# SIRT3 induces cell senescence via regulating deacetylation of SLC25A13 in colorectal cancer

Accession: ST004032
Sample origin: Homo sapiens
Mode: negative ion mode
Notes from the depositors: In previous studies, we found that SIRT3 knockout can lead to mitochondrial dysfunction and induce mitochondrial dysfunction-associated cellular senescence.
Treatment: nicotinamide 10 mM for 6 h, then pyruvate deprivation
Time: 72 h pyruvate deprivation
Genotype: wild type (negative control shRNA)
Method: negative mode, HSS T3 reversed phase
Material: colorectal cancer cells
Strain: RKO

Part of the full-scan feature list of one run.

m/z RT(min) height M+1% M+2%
290.087 2.97 2.7e5 - -
691.050 2.97 2.6e5 - -
206.987 2.97 2.1e5 - -
696.958 2.97 1.9e5 - -
243.880 2.97 1.8e5 - -
185.005 2.99 6.0e5 - -
292.925 2.99 4.2e5 - -
174.976 2.99 4.1e5 - -
189.856 2.99 3.9e5 - -
217.118 2.99 2.4e5 - -
217.081 2.99 2.1e5 - -
216.943 2.99 2.0e5 - -
148.042 3.00 2.4e5 - -
347.029 3.00 2.2e5 - -
214.995 3.00 1.9e5 - -
119.022 3.00 1.8e5 - -
130.049 3.02 1.2e6 - -
257.027 3.02 3.2e5 - -
700.994 3.02 1.7e5 - -
257.946 3.02 1.6e5 - -
142.049 3.04 9.0e5 - -
201.995 3.04 7.1e5 - -
432.118 3.04 1.9e5 - -
236.977 3.04 1.7e5 - -
134.045 3.05 1.6e6 - -
121.028 3.05 1.6e6 - -
96.958 3.05 1.4e6 - -
99.007 3.05 8.4e5 - -
566.049 3.05 3.6e5 - -
116.070 3.05 2.6e5 - -
218.066 3.09 1.7e5 - -
91.002 3.10 1.4e6 - -
190.070 3.10 6.0e5 - -
133.012 3.12 2.0e5 - -
554.121 3.12 1.6e5 - -
188.055 3.14 1.7e6 8 -
231.097 3.14 8.7e5 15 -
638.062 3.14 3.2e5 - -
353.077 3.14 2.3e5 - -
141.911 3.14 1.6e5 - -
96.958 3.15 1.3e6 - -
317.019 3.15 5.6e5 17 -
793.085 3.15 2.4e5 - -
134.045 3.17 1.5e6 - -
644.027 3.17 3.9e5 - -
162.075 3.17 2.7e5 - -
151.519 3.17 2.2e5 - -
213.087 3.17 2.2e5 - -
605.587 3.17 1.7e5 - -
121.028 3.18 1.4e6 - -
698.075 3.18 7.3e5 46 -
696.041 3.18 4.7e5 21 -
633.031 3.18 4.4e5 41 -
921.172 3.18 3.1e5 31 -
247.092 3.18 3.0e5 - -
690.023 3.18 2.0e5 - -
245.113 3.18 1.9e5 - -
474.090 3.18 1.8e5 - -
406.103 3.20 1.1e6 18 -
276.016 3.20 1.1e6 - -
129.017 3.20 9.7e5 - -
144.065 3.20 7.3e5 - -
103.038 3.20 6.7e5 - -
491.192 3.20 4.2e5 - -
541.170 3.20 2.6e5 37 -
159.963 3.20 1.7e5 - -
88.038 3.22 9.4e5 - -
363.106 3.22 6.8e5 14 35
248.921 3.22 2.6e5 - -
85.028 3.22 2.5e5 - -
791.083 3.22 2.4e5 42 -
413.085 3.22 2.1e5 - -
402.108 3.22 1.8e5 - -
410.076 3.22 1.8e5 - -
622.066 3.23 3.0e5 - -
265.988 3.23 3.0e5 - -
84.949 3.23 2.5e5 - -
146.080 3.23 1.9e5 - -
104.926 3.23 1.8e5 - -
78.957 3.25 1.3e6 - -
342.094 3.25 1.2e6 16 -
360.097 3.25 5.7e5 - -
173.007 3.25 3.1e5 - -
174.075 3.25 2.8e5 - -
198.073 3.25 2.5e5 - -
350.069 3.25 2.0e5 - -
121.028 3.27 1.7e6 - -
606.123 3.27 6.4e5 - -
321.014 3.27 6.3e5 17 -
606.112 3.27 5.2e5 22 -
790.077 3.27 4.2e5 - -
136.039 3.27 2.8e5 - -
604.056 3.27 2.6e5 - -
411.084 3.27 1.9e5 - -
699.078 3.27 1.7e5 - -
606.555 3.27 1.7e5 - -
392.074 3.27 1.7e5 - -
376.065 3.27 1.6e5 - -
326.109 3.28 2.0e5 - -
101.022 3.30 2.0e6 - -
